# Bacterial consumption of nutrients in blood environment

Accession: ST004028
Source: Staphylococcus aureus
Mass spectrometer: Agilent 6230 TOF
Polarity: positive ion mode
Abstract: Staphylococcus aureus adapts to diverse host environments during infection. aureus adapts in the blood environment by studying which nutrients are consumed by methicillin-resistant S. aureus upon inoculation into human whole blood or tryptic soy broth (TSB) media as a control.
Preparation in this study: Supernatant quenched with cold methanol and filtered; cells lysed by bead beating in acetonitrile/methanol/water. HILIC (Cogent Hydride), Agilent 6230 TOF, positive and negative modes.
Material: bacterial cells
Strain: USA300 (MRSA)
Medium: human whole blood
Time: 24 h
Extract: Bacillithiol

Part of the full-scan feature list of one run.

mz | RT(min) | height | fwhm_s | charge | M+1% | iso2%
310.918 | 6.97 | 4.2e4 | 52 | - | - | -
734.813 | 6.97 | 1.1e4 | 33 | - | - | -
598.840 | 6.99 | 1.5e4 | 42 | - | - | -
818.773 | 6.99 | 8.3e3 | 41 | - | - | -
471.112 | 7.00 | 1.4e4 | 15 | 1 | 30 | 75
576.497 | 7.00 | 1.0e4 | 25 | 1 | 36 | -
269.108 | 7.02 | 9.0e3 | 45 | - | - | -
823.221 | 7.02 | 7.9e3 | 18 | 1 | 49 | 102
415.048 | 7.04 | 1.7e4 | 12 | 1 | 21 | 55
750.787 | 7.04 | 9.4e3 | 49 | - | - | -
666.827 | 7.07 | 1.1e4 | 37 | - | - | -
164.095 | 7.09 | 1.5e4 | 18 | - | - | -
462.867 | 7.10 | 2.2e4 | 67 | - | - | -
176.013 | 7.10 | 9.3e3 | 10 | - | - | -
680.479 | 7.10 | 8.7e3 | 360 | 1 | 53 | -
143.155 | 7.10 | 8.1e3 | 46 | - | - | -
530.854 | 7.12 | 1.8e4 | 52 | - | - | -
157.100 | 7.12 | 1.3e4 | 13 | - | - | -
679.500 | 7.12 | 1.1e4 | 7 | - | - | -
244.930 | 7.12 | 8.5e3 | 56 | - | - | -
785.457 | 7.14 | 2.4e4 | 14 | 1 | 44 | 25
157.098 | 7.14 | 1.2e4 | 17 | - | - | -
160.037 | 7.14 | 1.1e4 | 13 | - | - | -
853.442 | 7.14 | 1.1e4 | 14 | 1 | 53 | -
70.066 | 7.15 | 9.0e3 | 18 | - | - | -
176.133 | 7.19 | 4.3e4 | 73 | 1 | 11 | -
214.088 | 7.20 | 9.6e3 | 32 | - | - | -
268.058 | 7.25 | 4.6e4 | 12 | - | - | -
129.068 | 7.25 | 4.3e4 | 16 | - | - | -
252.084 | 7.25 | 3.7e4 | 10 | - | - | -
274.068 | 7.25 | 8.0e3 | 7 | - | - | -
230.101 | 7.27 | 1.5e4 | 11 | - | - | -
430.250 | 7.29 | 9.4e3 | 23 | - | - | -
90.092 | 7.35 | 2.8e4 | 87 | - | - | -
394.881 | 7.35 | 2.7e4 | 85 | - | - | -
215.969 | 7.35 | 1.4e4 | 94 | - | - | -
682.801 | 7.37 | 9.5e3 | 53 | - | - | -
834.747 | 7.40 | 8.1e3 | 54 | - | - | -
189.131 | 7.42 | 8.7e3 | 13 | - | - | -
614.815 | 7.44 | 1.3e4 | 68 | - | - | -
188.202 | 7.44 | 1.0e4 | 62 | - | - | -
478.842 | 7.47 | 1.9e4 | 86 | - | - | -
546.828 | 7.49 | 1.5e4 | 84 | - | - | -
265.174 | 7.49 | 8.7e3 | 8 | - | - | -
497.264 | 7.49 | 7.8e3 | 25 | - | - | -
172.137 | 7.50 | 3.4e4 | 37 | - | - | -
198.097 | 7.50 | 7.7e3 | 23 | - | - | -
326.893 | 7.52 | 3.6e4 | 90 | - | - | -
226.093 | 7.52 | 2.5e4 | 17 | 1 | 15 | -
766.761 | 7.52 | 8.5e3 | 73 | - | - | -
181.112 | 7.52 | 7.9e3 | 16 | - | - | -
149.979 | 7.54 | 1.2e4 | 101 | - | - | -
698.775 | 7.55 | 8.8e3 | 78 | - | - | -
210.113 | 7.55 | 7.9e3 | 30 | - | - | -
147.078 | 7.57 | 1.1e4 | 20 | - | - | -
321.140 | 7.57 | 7.9e3 | 62 | - | - | -
430.251 | 7.60 | 9.9e3 | 13 | - | - | -
782.735 | 7.60 | 8.5e3 | 69 | - | - | -
397.228 | 7.60 | 8.0e3 | 141 | - | - | -
260.904 | 7.64 | 1.1e4 | 90 | - | - | -
182.121 | 7.64 | 7.7e3 | 18 | - | - | -
497.260 | 7.65 | 8.4e3 | 102 | - | - | -
417.048 | 7.67 | 2.0e4 | 170 | - | - | -
179.100 | 7.67 | 1.3e4 | 19 | - | - | -
260.906 | 7.67 | 1.1e4 | 45 | - | - | -
358.987 | 7.67 | 1.0e4 | 170 | - | - | -
152.028 | 7.67 | 7.9e3 | 33 | - | - | -
471.113 | 7.69 | 2.8e4 | 173 | - | - | -
473.111 | 7.69 | 2.0e4 | 167 | - | - | -
823.221 | 7.69 | 1.2e4 | 183 | - | - | -
326.896 | 7.70 | 3.4e4 | 19 | - | - | -
98.058 | 7.70 | 1.3e4 | 19 | - | - | -
277.113 | 7.70 | 1.1e4 | 68 | - | - | -
410.855 | 7.74 | 2.3e4 | 75 | - | - | -
203.146 | 7.75 | 2.4e4 | 61 | - | - | -
114.036 | 7.75 | 2.3e4 | 19 | - | - | -
82.994 | 7.75 | 1.1e4 | 19 | - | - | -
127.020 | 7.75 | 9.5e3 | 19 | - | - | -
290.856 | 7.75 | 7.8e3 | 11 | - | - | -
114.033 | 7.77 | 2.4e4 | 36 | - | - | -
226.107 | 7.79 | 2.7e4 | 12 | - | - | -
517.254 | 7.79 | 9.3e3 | 162 | - | - | -
215.973 | 7.80 | 1.3e4 | 19 | - | - | -
630.788 | 7.80 | 1.2e4 | 72 | - | - | -
134.122 | 7.80 | 1.2e4 | 45 | - | - | -
226.110 | 7.84 | 2.6e4 | 19 | - | - | -
77.083 | 7.84 | 1.5e4 | 19 | - | - | -
88.080 | 7.84 | 1.2e4 | 19 | - | - | -
206.134 | 7.84 | 1.1e4 | 32 | - | - | -
562.803 | 7.85 | 1.4e4 | 70 | - | - | -
429.313 | 7.85 | 1.0e4 | 55 | - | - | -
242.085 | 7.87 | 5.3e4 | 27 | - | - | -
98.055 | 7.87 | 1.2e4 | 43 | - | - | -
265.177 | 7.87 | 9.9e3 | 8 | - | - | -
184.098 | 7.89 | 4.9e4 | 35 | - | - | -
192.916 | 7.89 | 1.3e4 | 165 | - | - | -
108.951 | 7.90 | 2.0e4 | 100 | - | - | -
164.111 | 7.90 | 1.3e4 | 11 | - | - | -
430.258 | 7.90 | 7.9e3 | 17 | - | - | -
184.097 | 7.92 | 4.8e4 | 73 | - | - | -
140.033 | 7.92 | 2.7e4 | 75 | - | - | -
265.179 | 7.92 | 1.1e4 | 33 | - | - | -
445.301 | 7.92 | 9.6e3 | 68 | - | - | -
355.281 | 7.92 | 8.2e3 | 20 | - | - | -
342.868 | 7.94 | 2.7e4 | 85 | - | - | -
284.036 | 7.97 | 1.1e4 | 45 | - | - | -
83.062 | 7.99 | 8.9e3 | 16 | - | - | -
344.866 | 7.99 | 7.9e3 | 75 | - | - | -
176.015 | 8.02 | 1.9e4 | 16 | - | - | -
84.085 | 8.07 | 1.2e4 | 35 | - | - | -
494.816 | 8.09 | 1.5e4 | 72 | - | - | -
430.255 | 8.09 | 8.2e3 | 20 | - | - | -
82.035 | 8.10 | 4.0e4 | 35 | - | - | -
173.079 | 8.10 | 1.6e4 | 25 | - | - | -
207.068 | 8.10 | 1.1e4 | 18 | - | - | -
108.045 | 8.14 | 8.6e3 | 54 | - | - | -
124.927 | 8.15 | 3.6e4 | 11 | - | - | -
193.159 | 8.19 | 1.3e4 | 18 | - | - | -
193.162 | 8.20 | 1.2e4 | 19 | - | - | -
279.200 | 8.20 | 1.1e4 | 9 | - | - | -
198.112 | 8.22 | 3.5e4 | 19 | - | - | -
159.046 | 8.22 | 1.5e4 | 23 | - | - | -
111.046 | 8.22 | 7.9e3 | 47 | - | - | -
198.115 | 8.24 | 3.6e4 | 18 | - | - | -
258.162 | 8.24 | 3.2e4 | 14 | - | - | -
224.035 | 8.24 | 2.1e4 | 17 | - | - | -
277.218 | 8.24 | 1.1e4 | 17 | - | - | -
240.009 | 8.24 | 8.2e3 | 17 | - | - | -
119.100 | 8.25 | 4.8e4 | 9 | - | - | -
247.243 | 8.25 | 4.7e4 | 17 | 1 | 19 | -
208.062 | 8.25 | 1.3e4 | 18 | - | - | -
197.123 | 8.25 | 1.1e4 | 17 | - | - | -
278.216 | 8.27 | 1.3e4 | 167 | - | - | -
248.245 | 8.27 | 8.1e3 | 21 | - | - | -
191.182 | 8.29 | 4.2e4 | 16 | - | - | -
112.054 | 8.29 | 1.7e4 | 23 | - | - | -
182.123 | 8.29 | 1.1e4 | 9 | - | - | -
429.308 | 8.29 | 1.1e4 | 77 | - | - | -
278.220 | 8.29 | 8.3e3 | 10 | - | - | -
384.163 | 8.29 | 7.8e3 | 22 | - | - | -
191.179 | 8.30 | 4.2e4 | 19 | - | - | -
120.103 | 8.30 | 8.4e3 | 11 | - | - | -
263.200 | 8.32 | 1.3e4 | 23 | - | - | -
168.105 | 8.34 | 9.4e3 | 76 | - | - | -
120.106 | 8.35 | 8.1e3 | 33 | - | - | -
172.139 | 8.37 | 1.1e4 | 14 | - | - | -
646.763 | 8.37 | 1.1e4 | 66 | - | - | -
62.063 | 8.39 | 4.7e4 | 14 | - | - | -
124.083 | 8.39 | 1.7e4 | 22 | - | - | -
767.158 | 8.39 | 1.2e4 | 183 | - | - | -
87.054 | 8.39 | 1.1e4 | 16 | - | - | -
578.776 | 8.39 | 1.0e4 | 69 | - | - | -
426.830 | 8.44 | 1.9e4 | 151 | - | - | -
214.090 | 8.44 | 1.2e4 | 19 | - | - | -
150.082 | 8.44 | 1.2e4 | 14 | - | - | -
167.098 | 8.44 | 9.5e3 | 13 | - | - | -
679.443 | 8.44 | 7.8e3 | 214 | - | - | -
72.083 | 8.45 | 3.3e4 | 19 | - | - | -
262.185 | 8.45 | 2.4e4 | 353 | - | - | -
460.317 | 8.45 | 8.6e3 | 207 | - | - | -
510.791 | 8.47 | 1.5e4 | 108 | - | - | -
271.188 | 8.49 | 3.7e4 | 70 | 1 | 22 | -
401.131 | 8.49 | 1.7e4 | 222 | - | - | -
233.085 | 8.49 | 1.5e4 | 75 | - | - | -
422.309 | 8.49 | 1.1e4 | 115 | - | - | -
116.110 | 8.49 | 1.1e4 | 69 | - | - | -
662.736 | 8.49 | 8.9e3 | 71 | - | - | -
133.135 | 8.49 | 7.8e3 | 89 | - | - | -
553.374 | 8.50 | 4.4e4 | 31 | 1 | 37 | 19
591.393 | 8.52 | 1.2e4 | 229 | 1 | 38 | 30
265.179 | 8.52 | 8.5e3 | 19 | - | - | -
164.119 | 8.54 | 9.7e3 | 9 | - | - | -
430.259 | 8.54 | 8.2e3 | 15 | - | - | -
575.496 | 8.55 | 2.2e4 | 34 | - | - | -
358.843 | 8.57 | 2.8e4 | 95 | - | - | -
594.749 | 8.57 | 1.2e4 | 90 | - | - | -
284.039 | 8.57 | 1.1e4 | 19 | - | - | -
489.323 | 8.57 | 9.8e3 | 200 | - | - | -
203.184 | 8.57 | 9.4e3 | 12 | - | - | -
497.264 | 8.57 | 7.7e3 | 12 | - | - | -
202.186 | 8.59 | 4.6e4 | 19 | - | - | -
198.099 | 8.59 | 2.0e4 | 20 | - | - | -
678.709 | 8.59 | 1.0e4 | 85 | - | - | -
180.973 | 8.59 | 8.6e3 | 81 | - | - | -
184.082 | 8.60 | 5.2e4 | 21 | - | - | -
255.174 | 8.60 | 1.5e4 | 27 | - | - | -
276.879 | 8.60 | 1.3e4 | 142 | - | - | -
188.204 | 8.60 | 1.2e4 | 49 | - | - | -
846.629 | 8.60 | 7.7e3 | 72 | - | - | -
360.842 | 8.62 | 9.0e3 | 94 | - | - | -
158.158 | 8.62 | 7.7e3 | 17 | - | - | -
635.417 | 8.64 | 8.9e3 | 217 | - | - | -
459.317 | 8.65 | 2.5e4 | 197 | - | - | -
397.257 | 8.65 | 1.4e4 | 6 | - | - | -
170.064 | 8.65 | 9.8e3 | 15 | - | - | -
172.139 | 8.67 | 3.2e4 | 41 | - | - | -
503.342 | 8.67 | 1.9e4 | 222 | - | - | -
163.957 | 8.67 | 1.4e4 | 66 | - | - | -
238.093 | 8.67 | 1.4e4 | 14 | - | - | -
123.933 | 8.67 | 8.2e3 | 88 | - | - | -
